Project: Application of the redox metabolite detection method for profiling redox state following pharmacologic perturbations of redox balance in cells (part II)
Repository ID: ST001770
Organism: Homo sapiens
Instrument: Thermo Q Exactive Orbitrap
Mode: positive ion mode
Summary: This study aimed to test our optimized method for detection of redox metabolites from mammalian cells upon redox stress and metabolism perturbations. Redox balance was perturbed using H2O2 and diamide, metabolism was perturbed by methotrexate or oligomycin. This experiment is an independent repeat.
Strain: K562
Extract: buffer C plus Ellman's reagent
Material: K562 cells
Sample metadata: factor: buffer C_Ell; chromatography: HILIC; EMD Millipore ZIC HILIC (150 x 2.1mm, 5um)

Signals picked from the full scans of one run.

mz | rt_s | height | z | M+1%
149.027 | 481 | 6.7e5 | - | -
314.084 | 481 | 5.1e5 | 1 | 12
274.092 | 481 | 4.1e5 | - | -
204.009 | 481 | 3.0e5 | - | -
405.189 | 481 | 1.6e5 | - | -
210.017 | 481 | 1.4e5 | - | -
203.223 | 481 | 1.1e5 | - | -
355.233 | 481 | 9.1e4 | - | -
212.105 | 481 | 7.9e4 | - | -
230.006 | 481 | 7.7e4 | - | -
102.055 | 481 | 7.5e4 | - | -
399.123 | 481 | 6.0e4 | - | -
384.179 | 481 | 5.7e4 | - | -
261.242 | 481 | 5.1e4 | - | -
376.026 | 483 | 5.1e5 | - | -
181.008 | 483 | 1.4e5 | - | -
288.166 | 483 | 1.0e5 | - | -
172.067 | 483 | 9.8e4 | - | -
471.292 | 483 | 8.5e4 | - | -
304.248 | 483 | 7.7e4 | - | -
337.160 | 483 | 6.9e4 | - | -
287.134 | 483 | 5.9e4 | - | -
732.552 | 483 | 5.8e4 | - | -
90.091 | 483 | 5.3e4 | - | -
282.221 | 483 | 5.1e4 | - | -
224.113 | 485 | 2.1e5 | - | -
236.149 | 485 | 2.0e5 | 2 | 26
172.133 | 485 | 5.5e4 | - | -
209.003 | 487 | 2.6e5 | - | -
377.030 | 487 | 1.1e5 | - | -
225.048 | 487 | 1.0e5 | - | -
100.076 | 487 | 8.5e4 | - | -
257.153 | 487 | 5.8e4 | - | -
247.128 | 490 | 5.3e5 | - | -
530.997 | 490 | 3.8e5 | - | -
231.145 | 490 | 3.2e5 | - | -
279.118 | 490 | 2.8e5 | - | -
207.086 | 490 | 2.2e5 | - | -
203.066 | 490 | 1.4e5 | - | -
242.123 | 490 | 1.3e5 | - | -
